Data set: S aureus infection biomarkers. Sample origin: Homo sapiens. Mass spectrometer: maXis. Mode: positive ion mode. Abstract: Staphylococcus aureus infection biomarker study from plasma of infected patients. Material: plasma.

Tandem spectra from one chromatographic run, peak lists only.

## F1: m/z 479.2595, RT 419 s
479.2559, 100
477.2826, 16
424.1955, 4
423.2010, 6
405.1839, 4
337.2013, 5
321.1715, 4
213.0738, 5
184.0766, 10
181.0266, 8
140.0673, 7
124.9976, 5

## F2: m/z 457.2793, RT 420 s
375.2063, 6
361.1562, 4
339.2023, 6
263.1270, 3
253.0703, 12
236.0661, 5
235.0579, 78
225.0746, 5
209.0814, 13
208.0690, 5
207.0647, 52
191.0764, 8
189.1655, 5
189.0568, 9
182.0869, 5
182.0559, 5
181.0849, 15
181.0499, 100
179.0695, 6
179.0401, 5
165.0847, 5
163.0752, 36
161.0601, 35
153.0570, 9
151.0808, 5
145.0596, 5
136.0849, 4
135.0803, 14
135.0557, 4
133.0927, 4
133.0623, 7
109.0636, 4

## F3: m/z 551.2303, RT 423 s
551.2286, 37
534.2243, 7
533.2206, 14
510.1837, 15
509.1809, 23
509.1408, 11
508.1747, 100
479.3297, 6
478.3272, 10
420.2053, 13
416.1262, 13
416.0393, 6
408.1165, 6
393.0997, 6
337.2067, 13
313.1545, 8
253.1334, 6
184.0712, 39
150.1306, 5
133.0870, 8
129.0895, 5
104.1050, 7

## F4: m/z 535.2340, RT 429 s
535.2388, 100
533.2216, 6
478.3332, 2
281.1283, 2
219.0993, 2
209.0132, 2
185.0782, 2
184.0753, 15
124.9979, 3
104.1055, 4

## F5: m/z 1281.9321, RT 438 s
1281.9327, 6
782.5631, 2
781.5480, 3
780.5602, 7
761.5739, 3
760.5684, 2
759.5685, 12
758.5751, 24
525.3752, 9
524.3698, 40
185.0733, 9
184.0724, 100
104.1050, 12

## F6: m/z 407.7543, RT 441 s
335.1650, 16
334.1678, 8
333.1447, 6
332.1558, 4
325.1612, 5
268.1116, 4
264.2664, 17
262.2543, 5
252.0557, 6
240.0991, 14
239.0571, 6
231.0203, 4
223.0159, 4
207.0579, 4
203.0166, 6
199.0193, 5
197.0513, 5
194.1851, 4
189.0056, 13
185.0729, 6
185.0095, 6
184.0732, 100
181.0564, 5
181.0252, 7
179.1561, 4
174.9870, 5
172.9875, 6
169.9869, 4
164.9971, 4
163.0137, 25
155.0042, 7
151.0239, 4
132.9952, 6
124.9970, 16
102.0868, 6
86.0976, 4

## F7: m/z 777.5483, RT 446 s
775.4630, 4
722.4797, 14
721.4741, 51
721.3856, 5
598.4899, 14
597.4810, 65
576.5008, 13
575.4991, 45
575.4335, 3
504.3469, 3
503.3179, 5
502.3218, 23
502.2824, 5
502.2195, 3
479.3319, 8
478.3288, 11
478.2517, 4
465.2390, 6
401.2704, 5
392.3275, 3
337.2028, 4
313.2498, 3
295.2077, 3
294.3181, 4
263.2384, 3
239.2431, 3
205.1398, 3
186.0728, 3
185.0731, 8
184.0726, 100
164.9948, 6
146.9809, 91
143.1050, 3
133.0835, 4
104.0982, 3
86.0949, 10

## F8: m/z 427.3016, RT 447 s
427.2980, 100
420.2676, 5
339.2019, 5
338.2165, 11
337.2072, 14
319.1957, 5
216.9753, 7
199.0282, 6
197.0144, 6
192.0299, 5
191.0015, 5
189.0093, 6
185.0236, 5
169.0200, 8
165.0900, 18
163.0113, 12
162.9456, 6
79.0575, 5

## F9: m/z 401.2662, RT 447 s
360.2169, 6
355.2132, 7
355.1557, 5
341.1961, 8
339.1983, 8
338.2044, 37
337.2019, 100
332.2154, 6
331.2167, 13
331.1790, 6
320.1907, 16
319.1910, 24
314.2045, 5
313.1996, 7
311.2929, 13
311.2662, 5
273.9950, 5
264.2733, 5
262.2474, 5
257.0914, 5
216.9797, 9
198.9664, 7
190.9585, 5
187.0314, 6
184.0723, 35
181.0216, 9
165.0349, 5
164.0158, 5
163.0167, 27
148.0003, 5
124.9998, 17
123.1152, 7
118.9585, 5
86.0996, 6

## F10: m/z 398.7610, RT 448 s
356.2239, 4
355.2143, 3
341.1989, 4
339.2079, 4
338.2040, 13
338.1351, 2
337.2033, 100
331.2136, 14
320.1994, 4
319.1938, 22
317.1777, 2
313.2029, 4
311.2921, 4
295.1847, 3
295.0982, 2
283.2697, 2
264.2658, 3
247.9793, 2
216.9783, 7
203.0052, 3
198.9663, 2
184.0713, 17
184.0189, 2
181.0237, 4
180.9465, 3
163.0161, 8
151.0165, 2
124.9981, 10
116.9679, 2
115.9610, 2
104.1046, 2
86.0963, 5

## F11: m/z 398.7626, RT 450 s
360.2263, 4
355.2097, 6
340.2188, 3
339.2060, 6
338.2046, 10
337.2054, 100
335.1945, 3
332.2358, 6
331.2155, 15
320.1943, 4
319.1891, 12
314.2065, 2
313.2047, 7
311.2951, 3
266.2094, 2
264.2691, 3
259.1198, 2
216.9770, 3
184.0723, 16
181.0233, 5
176.9858, 2
175.0191, 2
169.0510, 2
164.0121, 2
163.0156, 14
133.9778, 5
128.9789, 3
125.0010, 9
110.1017, 3
87.0978, 3
86.0974, 4
86.0720, 2

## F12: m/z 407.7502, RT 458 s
352.1812, 9
337.1713, 8
335.1651, 22
334.1655, 20
264.2711, 20
262.2491, 14
258.0052, 6
239.0533, 6
229.0311, 6
227.0297, 9
201.0028, 9
199.0052, 6
191.0025, 11
189.0044, 29
187.0033, 8
185.0087, 7
184.0729, 100
181.0266, 12
176.9874, 8
174.9893, 18
172.9953, 6
171.0305, 7
170.9960, 9
168.9996, 8
167.0017, 6
166.0653, 7
163.0144, 42
157.0162, 12
151.0067, 7
149.0128, 6
142.9995, 6
140.9893, 7
133.9962, 5
124.9986, 27
102.0917, 7
86.0948, 7

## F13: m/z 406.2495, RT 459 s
352.1844, 6
335.1609, 20
334.1697, 19
333.1433, 9
283.2601, 8
264.2674, 16
239.0538, 7
229.0309, 8
225.0437, 8
217.0506, 7
213.0215, 7
203.0191, 8
201.0024, 8
199.0220, 11
191.0011, 8
189.0055, 25
186.9865, 7
185.0781, 14
185.0095, 8
184.9873, 8
184.0725, 100
183.0299, 14
179.0358, 7
176.9841, 7
174.9894, 22
170.9961, 10
165.0062, 7
163.0163, 30
161.0105, 9
157.0119, 7
155.0080, 7
142.9970, 6
124.9999, 28
107.0837, 6
95.0822, 7
86.0972, 11

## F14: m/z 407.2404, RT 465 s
407.2383, 100
352.1738, 10
351.1750, 8
335.1703, 17
334.1672, 18
265.2715, 6
264.2692, 12
263.2532, 6
258.0281, 7
228.0366, 7
217.0512, 5
214.9380, 5
203.0182, 9
201.0030, 12
199.0269, 9
191.0002, 11
189.0063, 13
186.9745, 6
185.0755, 9
185.0087, 11
184.0736, 77
181.0278, 8
176.9906, 9
175.0005, 7
166.0636, 5
163.0139, 26
161.0114, 5
156.9800, 5
154.9992, 6
149.0089, 8
142.9979, 7
142.9837, 7
140.9849, 6
130.9991, 6
124.9979, 27
95.0864, 7

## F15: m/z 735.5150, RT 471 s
306.1384, 4
305.1330, 26
288.1282, 3
287.1220, 24
269.1134, 9
242.1021, 3
241.1175, 6
225.0927, 2
224.0912, 22
223.1077, 13
206.0806, 4
203.1031, 2
186.0759, 2
185.0766, 9
184.0723, 100
147.1121, 3
130.0866, 2
128.0701, 2
84.0799, 2

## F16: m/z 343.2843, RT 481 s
265.2691, 9
264.2672, 29
208.2064, 4
185.0738, 4
184.0721, 100
124.9985, 11
86.0956, 4

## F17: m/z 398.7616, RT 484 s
339.2061, 6
337.2050, 50
337.1532, 4
335.1826, 3
331.2101, 6
323.1632, 3
319.1920, 9
313.2109, 4
311.2935, 4
283.2658, 3
274.0206, 6
272.9894, 4
264.2655, 8
263.2652, 3
255.9994, 5
253.0329, 3
245.1077, 4
239.9877, 4
236.9687, 4
214.9328, 4
207.0645, 4
185.0759, 12
184.0721, 100
184.0313, 5
183.0259, 4
182.1891, 3
181.0497, 4
175.0235, 3
171.0338, 3
163.0143, 4
148.9606, 6
133.0964, 3
124.9985, 9
124.9733, 7
123.0131, 3
104.1081, 5

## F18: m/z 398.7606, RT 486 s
355.2097, 5
338.2030, 5
337.2022, 25
332.2226, 4
331.2178, 11
320.1868, 4
319.2039, 9
313.2095, 5
273.0075, 7
264.2659, 19
262.2502, 4
259.9964, 4
258.0026, 5
255.0061, 8
240.0523, 4
228.9843, 5
226.0449, 6
185.0740, 12
184.0730, 100
182.0445, 5
181.0374, 4
173.0291, 4
164.0153, 4
163.0149, 11
157.0169, 4
133.9739, 3
124.9983, 9
95.0820, 7

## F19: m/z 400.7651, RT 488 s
338.2104, 5
337.2050, 20
319.1923, 8
285.0280, 2
282.0511, 3
277.1052, 3
274.9903, 3
274.0129, 3
273.0193, 6
265.2737, 4
264.2733, 15
258.0042, 10
256.0232, 5
250.0341, 3
246.0497, 3
238.0599, 3
236.0546, 3
234.9603, 4
231.9620, 3
222.0425, 3
220.0348, 3
214.0405, 3
206.0176, 3
191.0536, 2
186.0225, 3
185.0819, 7
184.0740, 100
174.0116, 3
171.0088, 3
165.0106, 4
163.0163, 7
157.0114, 3
156.0088, 3
145.9976, 3
124.9987, 10
102.0949, 4

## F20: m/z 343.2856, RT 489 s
265.2650, 8
264.2682, 39
236.2370, 5
186.0806, 3
185.0727, 7
184.0722, 100
184.0391, 3
124.9976, 15
124.9706, 3
98.9819, 6
96.0804, 5
94.0635, 3
88.1080, 3

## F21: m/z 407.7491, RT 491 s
354.1773, 8
351.1551, 9
335.1444, 8
334.1651, 10
273.0005, 6
264.2658, 37
263.2527, 10
239.0549, 8
229.0344, 8
225.0332, 9
215.0206, 7
212.9983, 7
200.9979, 7
199.0279, 10
195.0345, 9
189.0052, 26
185.0772, 7
185.0157, 10
184.9900, 7
184.0742, 100
183.0109, 6
176.9870, 8
174.9877, 10
170.9958, 10
169.0198, 13
167.0361, 8
165.0167, 6
163.0154, 60
157.0167, 9
155.0185, 11
143.0079, 10
140.9840, 8
126.0002, 8
124.9990, 16
98.9873, 9
86.0947, 8

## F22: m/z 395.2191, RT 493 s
327.1652, 11
313.1687, 11
241.0710, 12
217.0353, 13
203.0210, 41
201.0253, 11
198.9997, 13
195.0672, 18
191.0026, 35
189.0048, 92
185.0095, 39
184.0724, 11
183.0469, 11
181.0502, 14
178.9994, 14
177.0055, 47
176.9865, 34
174.9903, 100
173.0113, 45
172.9898, 17
170.9940, 14
167.0369, 25
162.9907, 12
161.0151, 11
158.9975, 17
155.0321, 13
153.0252, 15
149.0089, 17
148.9610, 26
145.0137, 20
144.9967, 11
143.0010, 11
134.9966, 17
130.9989, 23
116.9855, 20
116.9723, 19

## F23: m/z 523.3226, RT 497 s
523.3232, 100
521.3073, 10
468.2635, 2
467.2618, 7
467.1899, 1
466.2533, 1
465.2462, 1
273.9992, 1
264.2692, 1
223.1383, 1
212.0260, 1
195.0633, 1
190.1695, 1
189.0039, 1
185.0735, 1
184.0726, 12
163.1461, 1
153.1264, 1
141.1282, 1
119.0901, 1
104.1087, 1

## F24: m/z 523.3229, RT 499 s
523.3228, 100
521.3091, 6
469.2719, 1
468.2635, 2
467.2588, 7
465.2414, 1
264.2690, 1
185.0738, 1
184.0725, 14
175.1521, 1
104.1037, 1

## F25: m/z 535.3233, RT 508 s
535.3219, 100
480.2584, 2
479.2595, 10
479.1951, 1
405.1945, 1
282.2808, 1
279.1552, 5
255.1603, 1
184.0729, 3
143.0029, 1

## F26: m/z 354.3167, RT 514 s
265.2714, 18
264.2664, 32
262.2519, 4
236.2363, 13
186.0773, 4
185.0768, 5
184.0718, 100
151.1463, 3
124.9993, 35
98.9866, 5
96.0850, 5

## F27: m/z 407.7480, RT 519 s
355.1863, 4
335.1653, 4
283.2652, 4
272.9882, 3
264.2681, 23
262.2532, 6
239.0612, 4
203.0188, 5
199.0118, 3
197.0452, 4
195.0344, 3
191.0018, 4
189.0054, 13
186.0722, 3
185.0742, 9
185.0121, 10
184.0728, 100
183.0299, 3
181.0263, 8
179.0100, 3
174.9852, 4
172.9955, 4
169.0409, 3
169.0143, 5
163.0147, 19
161.0120, 4
160.9932, 3
149.0096, 4
142.9808, 4
140.9866, 3
124.9996, 13
116.9845, 4
104.1045, 3
86.0951, 4
83.0710, 3
82.0698, 3

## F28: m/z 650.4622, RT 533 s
596.3452, 4
595.3541, 11
522.2687, 2
391.1918, 3
307.1379, 2
249.0739, 2
221.0763, 4
220.0781, 16
203.0748, 4
202.0680, 13
190.0168, 2
185.0632, 8
184.0674, 100
184.0061, 2
174.0760, 2
166.0454, 4
157.0708, 2
156.0656, 12
142.0533, 3
125.0250, 2
125.0012, 4
97.0205, 3

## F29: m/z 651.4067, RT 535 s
651.4095, 100
649.3915, 15
596.3496, 5
595.3341, 9
371.1699, 4
225.0322, 3
221.0832, 3
220.0790, 8
202.0703, 15
186.0751, 4
185.0756, 6
185.0521, 3
184.0680, 48
166.0460, 4
130.0552, 4
113.0261, 4
86.0580, 3

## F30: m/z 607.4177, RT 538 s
432.3938, 4
431.3839, 9
430.3774, 31
237.1622, 2
205.1219, 8
177.0914, 3
167.0975, 2
166.0947, 17
165.0894, 100
164.0822, 4
141.0192, 5
137.0930, 3

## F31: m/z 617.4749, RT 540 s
617.4728, 100
615.5911, 10
615.4424, 19
558.0182, 16
540.0107, 24
479.3442, 7
475.9974, 8
413.9639, 7
393.9721, 12
339.2457, 22
339.1919, 8
338.2369, 10
337.2339, 39
264.2730, 6
225.1046, 8
184.0702, 22
135.0777, 7

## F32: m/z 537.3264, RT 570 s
500.2710, 3
499.2806, 14
421.2230, 13
383.1789, 5
367.1719, 4
366.1743, 16
365.1657, 78
365.0877, 3
363.1646, 3
327.1153, 7
311.2974, 4
311.1111, 3
310.1071, 17
309.1037, 100
307.1145, 3
283.2787, 8
282.2767, 49
281.2953, 6
271.0497, 5
264.2699, 3
256.2565, 2
255.0441, 3
254.2408, 3
254.0473, 13
253.0401, 78
251.0500, 3
177.0096, 4
147.1197, 3
121.1037, 2

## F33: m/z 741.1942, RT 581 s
603.5364, 6
601.5063, 9
600.5084, 13
599.5011, 35
429.0909, 8
416.0329, 8
415.0330, 27
361.0297, 6
360.0378, 10
359.0246, 39
355.0709, 11
344.9800, 12
341.0177, 14
314.2729, 9
313.2742, 23
303.0262, 6
301.0602, 17
300.0624, 28
299.0636, 95
299.0093, 6
285.0100, 10
283.0500, 9
282.0551, 6
281.0474, 16
240.0966, 7
239.0946, 48
226.0378, 7
225.0440, 32
221.0889, 6
203.1793, 6
184.0737, 100
184.0420, 12
169.0522, 6
167.0564, 35
149.0449, 8
133.0996, 5

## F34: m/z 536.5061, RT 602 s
363.1695, 10
309.1019, 6
299.3087, 14
283.2782, 15
282.2773, 78
281.2914, 11
280.2599, 26
264.2585, 6
263.2555, 17
263.2296, 9
262.2506, 100
253.0457, 7
250.2540, 6
205.1942, 5
135.1178, 6

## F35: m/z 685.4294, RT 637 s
685.4348, 100
666.5061, 3
241.1151, 10

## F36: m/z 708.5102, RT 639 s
665.4547, 4
664.4560, 25
663.4485, 43
663.3453, 3
641.4948, 3
639.5012, 5
609.3998, 10
608.3879, 29
608.3295, 3
607.3944, 75
607.2396, 3
607.1149, 2
554.3494, 2
553.3417, 5
552.3312, 33
551.3279, 100
551.2072, 3
497.2666, 4
496.2733, 28
495.2667, 81
440.2065, 5
439.1999, 18
383.1451, 4
184.0728, 2

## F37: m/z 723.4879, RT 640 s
686.4326, 20
685.4351, 100
685.3268, 5
665.4628, 4
664.4601, 7
664.4052, 3
663.4562, 12
609.3951, 4
608.3872, 12
607.3911, 35
553.3351, 7
552.3277, 19
551.3289, 43
551.2501, 3
497.2693, 3
496.2704, 9
495.2661, 43
495.1721, 2
440.2105, 2
439.2031, 10
184.0755, 2

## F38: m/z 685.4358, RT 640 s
685.4365, 100
685.2608, 1
685.1942, 1

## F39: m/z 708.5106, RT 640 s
665.4591, 3
664.4570, 20
663.4521, 54
639.4926, 3
609.3957, 8
608.3923, 32
607.3917, 83
607.2806, 2
553.3355, 5
552.3329, 39
551.3269, 100
497.2674, 4
496.2693, 26
495.2655, 79
439.2033, 20

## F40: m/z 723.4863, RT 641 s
686.4373, 21
685.4364, 100
665.4683, 2
664.4577, 10
663.4503, 16
609.3910, 3
608.3945, 14
608.3407, 3
607.3916, 39
553.3280, 2
552.3290, 18
551.3275, 48
497.2806, 4
496.2695, 13
495.2659, 41
440.2090, 2
439.2007, 11
